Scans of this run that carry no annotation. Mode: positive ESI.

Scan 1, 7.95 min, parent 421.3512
89.058 | 82
106.987 | 53
134.984 | 449
152.994 | 999
162.977 | 474
163.982 | 81
180.990 | 898
199.000 | 129

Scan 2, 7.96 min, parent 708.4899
133.083 | 52
137.061 | 80
142.082 | 58
149.060 | 100
149.131 | 55
154.085 | 194
155.072 | 95
172.095 | 119
173.114 | 60
177.112 | 82
190.105 | 108
225.122 | 63
239.151 | 55
247.207 | 73
281.191 | 69
291.191 | 57
307.845 | 78
325.194 | 60
331.218 | 65
355.281 | 130
356.283 | 63
365.137 | 854
366.135 | 75
367.140 | 67
445.344 | 52
451.261 | 110
510.414 | 192
510.546 | 57
511.420 | 98
528.425 | 999
529.428 | 268
530.430 | 150
546.427 | 79
705.439 | 100
706.428 | 61
708.492 | 576

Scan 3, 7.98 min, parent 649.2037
105.033 | 63
125.003 | 9
147.049 | 10
149.059 | 223
150.061 | 17
191.074 | 12
193.087 | 11
291.063 | 13
291.231 | 12
311.250 | 12
325.199 | 10
335.215 | 9
337.101 | 198
338.110 | 24
355.282 | 45
365.137 | 27
445.351 | 9
457.117 | 10
458.120 | 13
505.187 | 10
527.165 | 99
528.163 | 22
638.447 | 9
647.408 | 76
649.202 | 999

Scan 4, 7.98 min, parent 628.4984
89.062 | 45
105.031 | 51
133.086 | 164
137.133 | 46
149.059 | 540
150.066 | 45
163.075 | 83
177.110 | 46
261.108 | 303
269.136 | 45
311.255 | 62
325.197 | 999
326.203 | 213
337.101 | 274
338.109 | 56
395.366 | 92
399.359 | 45
409.126 | 364
410.129 | 84
413.373 | 65
415.253 | 60
429.377 | 47
507.192 | 99
628.505 | 57

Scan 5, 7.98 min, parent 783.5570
355.280 | 999
356.284 | 229
451.265 | 300
452.272 | 67

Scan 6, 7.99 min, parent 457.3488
95.088 | 30
97.066 | 24
99.079 | 22
103.057 | 21
117.072 | 22
118.052 | 21
119.082 | 25
133.026 | 27
133.098 | 29
147.080 | 30
151.036 | 23
159.110 | 21
172.083 | 22
173.137 | 22
175.110 | 46
189.162 | 62
190.164 | 26
197.110 | 23
197.134 | 21
205.153 | 27
207.173 | 62
213.161 | 21
215.142 | 32
225.069 | 24
227.058 | 21
229.155 | 161
230.161 | 27
231.167 | 25
233.150 | 46
234.157 | 25
240.179 | 28
247.163 | 57
399.299 | 24
441.309 | 39
455.349 | 69
457.349 | 999

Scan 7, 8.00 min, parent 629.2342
89.059 | 24
109.105 | 24
133.085 | 112
149.056 | 59
163.077 | 16
177.113 | 51
178.115 | 24
261.108 | 279
262.113 | 39
285.279 | 19
311.255 | 27
325.197 | 395
326.199 | 63
327.208 | 19
337.104 | 42
338.102 | 35
355.279 | 17
395.375 | 21
409.126 | 183
410.125 | 72
411.141 | 20
411.364 | 22
413.371 | 22
415.251 | 28
507.198 | 99
508.200 | 31
509.211 | 23
580.882 | 18
611.467 | 43
629.234 | 999

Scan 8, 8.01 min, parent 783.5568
184.072 | 73
355.281 | 999
356.284 | 169
451.265 | 249
452.269 | 50
497.269 | 718
498.270 | 137

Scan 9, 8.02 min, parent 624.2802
105.034 | 152
133.085 | 51
149.058 | 76
163.074 | 999
164.078 | 119
165.086 | 46
185.095 | 48
243.096 | 43
311.253 | 142
325.197 | 518
326.202 | 56
337.104 | 903
338.105 | 146
355.275 | 58
411.356 | 52
412.377 | 42
428.356 | 51
621.434 | 114

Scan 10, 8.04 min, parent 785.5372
184.073 | 69
355.280 | 108
497.270 | 999
498.275 | 223

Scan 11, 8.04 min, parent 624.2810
105.033 | 160
133.084 | 49
163.075 | 999
164.079 | 90
311.254 | 116
325.200 | 218
337.105 | 434
338.107 | 50
427.169 | 40

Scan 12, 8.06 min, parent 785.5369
133.083 | 67
184.073 | 274
355.280 | 201
356.280 | 57
445.226 | 70
497.270 | 999
498.276 | 120
781.525 | 45

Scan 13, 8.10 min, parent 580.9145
89.060 | 305
117.092 | 147
118.094 | 80
131.071 | 102
133.087 | 999
149.062 | 68
157.120 | 152
175.135 | 184
176.138 | 110
177.052 | 79
177.111 | 863
185.132 | 71
221.138 | 196
227.162 | 76
233.179 | 186
239.145 | 136
251.131 | 174
283.175 | 115
285.277 | 141
311.256 | 87
327.205 | 185
331.208 | 91
337.095 | 72
371.227 | 728
389.253 | 109
391.350 | 78
397.342 | 195
398.348 | 493
399.350 | 146
415.358 | 105
418.373 | 70
447.294 | 117
567.448 | 798
568.459 | 70
577.403 | 69
579.386 | 221

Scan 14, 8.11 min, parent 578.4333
107.083 | 58
117.092 | 138
129.057 | 57
133.085 | 101
155.116 | 72
157.122 | 106
175.132 | 237
176.135 | 78
177.107 | 77
191.063 | 55
195.066 | 57
213.053 | 53
233.123 | 82
233.174 | 213
251.124 | 67
253.194 | 56
260.818 | 56
261.109 | 111
265.097 | 62
277.108 | 59
311.256 | 71
337.104 | 311
337.166 | 57
338.117 | 78
365.138 | 125
365.195 | 92
366.139 | 104
390.260 | 62
397.344 | 999
398.349 | 277
415.356 | 163
465.362 | 54
575.334 | 83
575.412 | 669
576.410 | 635
576.493 | 64

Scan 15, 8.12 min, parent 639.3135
133.086 | 78
159.114 | 46
325.196 | 999
326.203 | 221
337.104 | 789
338.109 | 92
339.103 | 54
355.275 | 85
425.340 | 47
637.415 | 78

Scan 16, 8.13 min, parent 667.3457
83.053 | 42
110.104 | 40
131.071 | 47
133.093 | 56
145.110 | 44
149.056 | 50
184.068 | 49
227.137 | 63
269.127 | 68
281.105 | 41
311.255 | 49
325.197 | 470
326.200 | 83
355.284 | 402
365.135 | 999
365.229 | 57
366.139 | 62
369.287 | 79
609.344 | 54
664.065 | 56
664.458 | 58
665.427 | 47
665.474 | 92

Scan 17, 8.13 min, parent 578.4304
109.065 | 54
117.091 | 196
133.081 | 109
133.099 | 57
149.060 | 64
158.107 | 60
163.105 | 60
175.132 | 206
177.053 | 63
179.110 | 65
208.080 | 77
231.062 | 71
261.108 | 168
283.155 | 115
311.154 | 69
311.259 | 76
325.211 | 87
337.105 | 203
338.107 | 134
365.138 | 88
366.351 | 55
371.242 | 142
379.332 | 71
385.342 | 76
389.250 | 64
395.353 | 62
397.344 | 999
398.350 | 345
399.347 | 111
407.296 | 65
415.361 | 67
445.258 | 74
449.240 | 59
575.343 | 102
575.413 | 656
576.418 | 354

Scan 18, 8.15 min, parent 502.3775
107.089 | 16
138.132 | 16
143.090 | 21
145.100 | 23
163.073 | 21
185.007 | 16
231.090 | 19
235.127 | 16
267.151 | 26
273.176 | 43
303.182 | 30
321.195 | 16
336.244 | 18
368.249 | 22
426.301 | 17
446.205 | 19
451.335 | 16
452.258 | 18
457.284 | 27
485.325 | 23
499.376 | 369
500.382 | 251
500.457 | 16
502.379 | 999

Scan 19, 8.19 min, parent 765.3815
337.104 | 285
451.266 | 999
452.267 | 188
453.273 | 54

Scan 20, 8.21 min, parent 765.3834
337.104 | 292
338.105 | 82
451.265 | 999
452.270 | 258

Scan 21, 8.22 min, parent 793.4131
147.046 | 43
147.115 | 42
184.073 | 87
300.094 | 41
301.185 | 42
337.107 | 52
365.132 | 719
366.139 | 66
367.136 | 44
369.297 | 150
451.261 | 999
452.267 | 298
477.239 | 48
479.258 | 54
775.538 | 100
776.534 | 60
789.459 | 53
791.478 | 84
791.518 | 66
791.611 | 41

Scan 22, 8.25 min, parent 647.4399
89.059 | 58
93.069 | 49
149.062 | 45
150.063 | 57
151.055 | 49
159.107 | 58
177.110 | 74
211.138 | 63
217.111 | 49
229.216 | 60
235.115 | 72
271.157 | 45
273.247 | 53
292.232 | 49
293.213 | 48
302.721 | 46
325.269 | 66
337.103 | 999
337.192 | 79
338.105 | 63
365.133 | 61
371.356 | 48
419.770 | 46
468.241 | 51
477.211 | 70
503.308 | 74
540.798 | 58
560.342 | 49
571.826 | 80
601.416 | 47
609.288 | 59
639.430 | 111
641.401 | 130
644.434 | 56
645.439 | 134
647.447 | 233

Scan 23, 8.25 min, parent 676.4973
100.117 | 61
133.085 | 75
149.060 | 91
165.091 | 41
184.072 | 75
236.127 | 41
265.154 | 41
289.251 | 41
333.273 | 57
337.103 | 528
338.105 | 97
365.134 | 999
366.140 | 183
377.237 | 50
489.339 | 70
505.328 | 59
555.199 | 53
556.198 | 41
673.445 | 107
674.408 | 232
674.466 | 49
674.918 | 144
676.497 | 41

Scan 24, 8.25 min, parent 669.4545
133.086 | 61
141.161 | 86
163.072 | 55
177.112 | 80
189.112 | 40
227.125 | 79
229.213 | 41
261.106 | 58
273.239 | 42
283.185 | 40
285.288 | 52
325.200 | 318
326.203 | 44
337.095 | 43
355.283 | 53
365.132 | 999
366.139 | 104
369.299 | 50
395.361 | 50
397.289 | 41
411.367 | 41
459.273 | 95
481.259 | 48
587.234 | 43
609.294 | 45
655.499 | 60
661.459 | 47
663.388 | 66
663.432 | 90
663.919 | 101
667.332 | 45
667.388 | 48
667.444 | 75
667.492 | 54

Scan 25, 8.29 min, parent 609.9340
87.042 | 117
89.054 | 80
108.084 | 89
117.091 | 538
135.104 | 94
157.122 | 178
169.033 | 82
175.133 | 681
176.136 | 113
177.110 | 142
233.173 | 503
291.215 | 146
305.212 | 113
325.198 | 140
337.098 | 94
349.260 | 141
357.267 | 87
365.137 | 138
373.695 | 90
387.719 | 80
389.249 | 100
395.362 | 199
396.361 | 250
397.238 | 96
397.375 | 98
411.359 | 303
412.361 | 97
415.302 | 87
423.266 | 114
457.910 | 81
465.338 | 97
505.340 | 95
607.321 | 163
607.376 | 120
607.435 | 153
608.365 | 999

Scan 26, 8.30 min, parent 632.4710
89.057 | 405
113.135 | 230
116.073 | 253
117.088 | 224
121.067 | 390
122.068 | 249
133.087 | 999
133.113 | 275
135.117 | 356
151.113 | 273
163.078 | 360
177.088 | 222
177.119 | 456
209.114 | 302
211.031 | 209
243.155 | 209
271.153 | 209
289.254 | 436
328.217 | 217
333.273 | 675
338.127 | 330
338.280 | 290
367.114 | 494
427.295 | 283
445.325 | 245
515.376 | 285
538.373 | 241
577.414 | 222
597.371 | 279
613.401 | 630
614.410 | 311
616.450 | 217
629.400 | 432
630.235 | 294
630.390 | 762
630.882 | 643

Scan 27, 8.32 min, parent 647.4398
117.093 | 99
133.084 | 148
141.165 | 48
173.116 | 49
177.114 | 68
188.106 | 46
194.112 | 47
229.217 | 82
250.095 | 46
255.235 | 48
291.063 | 59
294.118 | 46
307.262 | 84
337.103 | 999
363.135 | 47
365.135 | 67
382.183 | 48
409.242 | 50
411.367 | 54
441.358 | 62
452.252 | 46
474.278 | 67
495.223 | 68
516.337 | 75
521.256 | 71
529.350 | 57
560.844 | 96
571.830 | 71
587.253 | 50
638.929 | 116
639.436 | 64
641.408 | 128
641.907 | 77
642.405 | 49
644.440 | 65
645.446 | 151

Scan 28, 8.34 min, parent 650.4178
133.086 | 45
177.113 | 77
185.189 | 45
229.216 | 42
307.263 | 210
321.239 | 43
337.103 | 999
338.105 | 187
411.361 | 43
641.406 | 59
642.415 | 46
647.429 | 100
648.428 | 58
648.474 | 67

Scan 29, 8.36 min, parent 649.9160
177.108 | 48
307.262 | 222
308.263 | 52
337.103 | 999
338.105 | 190
365.130 | 66
571.338 | 51
638.925 | 45
641.408 | 99
642.399 | 49
647.401 | 52
647.468 | 63

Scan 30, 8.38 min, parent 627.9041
124.998 | 110
127.150 | 61
133.085 | 386
151.085 | 87
177.113 | 290
185.187 | 60
221.137 | 107
297.257 | 60
301.105 | 61
309.184 | 94
317.184 | 67
325.198 | 999
326.199 | 213
381.348 | 66
389.166 | 60
393.355 | 84
395.365 | 140
396.370 | 99
411.352 | 124
412.366 | 91
413.372 | 78
414.381 | 68
417.237 | 104
430.372 | 78
445.364 | 76
521.241 | 67
543.224 | 65
547.330 | 71
581.307 | 59
587.244 | 79
605.251 | 61
611.470 | 108
613.402 | 97
619.392 | 119
619.886 | 89
620.391 | 62

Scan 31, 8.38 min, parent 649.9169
133.085 | 60
307.260 | 67
337.104 | 999
338.109 | 189
639.417 | 51
641.406 | 113
641.919 | 114
647.446 | 70

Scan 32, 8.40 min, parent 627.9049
117.092 | 112
133.086 | 342
141.162 | 95
151.049 | 83
159.107 | 77
175.077 | 107
177.115 | 298
178.117 | 90
221.136 | 89
221.223 | 109
229.212 | 99
250.091 | 79
279.217 | 114
284.129 | 81
304.255 | 80
311.140 | 161
325.197 | 999
326.200 | 207
354.330 | 90
393.349 | 277
394.352 | 172
395.364 | 207
407.169 | 80
411.134 | 162
411.365 | 661
412.363 | 138
413.381 | 103
415.252 | 83
435.327 | 81
494.297 | 129
530.839 | 79
577.381 | 90
608.384 | 122
611.487 | 108
619.385 | 145
619.888 | 176

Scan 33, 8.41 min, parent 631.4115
89.059 | 76
117.088 | 80
133.084 | 89
144.075 | 59
149.092 | 50
149.132 | 77
175.076 | 62
177.109 | 117
186.068 | 57
187.147 | 47
247.201 | 57
277.214 | 52
289.260 | 65
301.156 | 47
323.087 | 66
325.205 | 96
326.200 | 50
327.210 | 52
329.286 | 47
367.111 | 100
393.342 | 55
423.238 | 47
445.312 | 112
455.161 | 58
456.170 | 48
499.196 | 94
515.352 | 82
525.297 | 53
534.374 | 51
577.382 | 62
594.837 | 50
595.312 | 121
604.411 | 68
628.404 | 61
629.424 | 112
631.417 | 999

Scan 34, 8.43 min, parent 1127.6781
133.088 | 93
177.118 | 66
261.109 | 63
290.156 | 67
397.849 | 75
413.365 | 70
483.378 | 67
520.262 | 63
521.881 | 76
531.351 | 62
533.223 | 63
547.330 | 63
575.306 | 92
576.310 | 76
580.286 | 83
597.296 | 113
622.903 | 95
649.348 | 82
658.327 | 62
710.075 | 77
717.008 | 73
729.126 | 64
739.375 | 73
739.652 | 79
753.369 | 70
759.851 | 72
882.607 | 66
896.484 | 71
946.420 | 88
986.975 | 73
1051.537 | 65
1123.606 | 63
1125.420 | 78
1125.535 | 187
1125.772 | 99
1127.677 | 999

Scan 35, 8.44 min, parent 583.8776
89.061 | 595
124.999 | 284
133.086 | 999
149.059 | 247
164.076 | 209
177.108 | 777
197.224 | 231
213.052 | 311
257.074 | 327
285.274 | 224
309.057 | 259
319.115 | 205
323.092 | 224
333.188 | 259
337.108 | 912
338.109 | 214
345.126 | 304
349.183 | 212
357.262 | 205
365.142 | 354
371.224 | 249
384.185 | 252
411.141 | 385
419.222 | 304
435.222 | 225
478.211 | 328
499.185 | 335
521.243 | 298
568.445 | 212
575.361 | 211
575.870 | 449
581.285 | 477
581.390 | 260
582.350 | 260

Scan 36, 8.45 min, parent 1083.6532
81.035 | 60
95.055 | 59
158.107 | 61
181.122 | 53
207.118 | 62
291.193 | 75
293.211 | 53
363.213 | 70
411.349 | 64
434.964 | 53
473.325 | 169
474.329 | 55
489.362 | 78
490.353 | 59
495.274 | 53
495.337 | 52
497.360 | 76
506.340 | 52
589.684 | 71
593.420 | 69
608.544 | 64
616.430 | 86
637.398 | 83
649.591 | 69
661.439 | 52
668.805 | 93
674.835 | 69
675.360 | 57
730.540 | 60
764.309 | 64
903.570 | 53
906.560 | 54
998.705 | 62
1079.747 | 66
1081.495 | 68
1083.651 | 999

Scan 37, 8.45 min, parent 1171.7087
169.105 | 86
283.268 | 60
321.895 | 80
367.216 | 63
411.358 | 84
413.378 | 62
431.414 | 71
476.912 | 71
489.898 | 64
547.277 | 61
570.269 | 63
585.253 | 74
593.428 | 68
605.630 | 68
615.418 | 118
634.371 | 67
641.883 | 71
659.241 | 59
661.284 | 71
684.314 | 62
695.459 | 69
697.278 | 59
697.826 | 74
708.932 | 67
765.082 | 89
780.492 | 77
801.607 | 66
801.856 | 130
831.903 | 77
858.596 | 61
867.379 | 90
892.903 | 67
1039.092 | 59
1047.348 | 69
1130.019 | 80
1171.711 | 999

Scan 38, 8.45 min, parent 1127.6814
106.044 | 51
151.107 | 38
195.107 | 44
236.134 | 44
295.110 | 45
295.180 | 41
361.233 | 38
395.371 | 38
400.694 | 44
411.363 | 47
414.364 | 40
415.110 | 39
492.378 | 41
493.324 | 39
496.359 | 50
504.721 | 41
505.585 | 56
520.273 | 41
536.282 | 39
572.314 | 42
615.415 | 125
624.324 | 47
638.951 | 46
651.358 | 44
673.449 | 41
697.367 | 45
755.246 | 54
759.362 | 47
818.921 | 39
854.859 | 45
871.458 | 41
903.954 | 40
1124.530 | 43
1124.703 | 51
1125.544 | 106
1127.682 | 999

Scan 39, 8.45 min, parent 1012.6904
133.092 | 98
175.137 | 162
181.097 | 82
215.170 | 84
221.137 | 169
229.214 | 85
262.194 | 135
317.264 | 84
389.221 | 80
411.356 | 83
414.321 | 78
415.244 | 94
426.672 | 86
433.342 | 131
461.503 | 81
474.162 | 82
498.276 | 93
498.570 | 100
502.085 | 125
527.416 | 96
563.070 | 95
591.342 | 98
595.913 | 88
609.306 | 87
618.921 | 84
625.669 | 85
631.584 | 77
639.793 | 80
776.145 | 90
850.951 | 77
995.664 | 999
996.662 | 531
997.672 | 195
1008.579 | 87
1008.680 | 101
1010.092 | 94

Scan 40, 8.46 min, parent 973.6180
133.083 | 101
153.087 | 51
158.105 | 55
186.097 | 66
229.223 | 50
275.195 | 64
305.159 | 50
339.216 | 55
365.168 | 52
398.221 | 54
411.366 | 94
424.240 | 52
457.348 | 51
495.260 | 59
497.269 | 102
499.371 | 134
500.386 | 84
520.244 | 81
535.287 | 49
538.250 | 60
557.787 | 49
580.072 | 71
598.128 | 75
656.863 | 73
697.564 | 58
718.572 | 50
725.068 | 56
773.599 | 76
856.210 | 55
865.106 | 49
952.653 | 123
953.630 | 95
970.439 | 54
971.480 | 81
972.098 | 50
973.618 | 999

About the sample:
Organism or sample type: Homo sapiens
MS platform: maXis
Study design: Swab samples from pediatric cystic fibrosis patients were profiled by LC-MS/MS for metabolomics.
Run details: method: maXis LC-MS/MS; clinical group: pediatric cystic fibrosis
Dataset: Pediatric CF samples
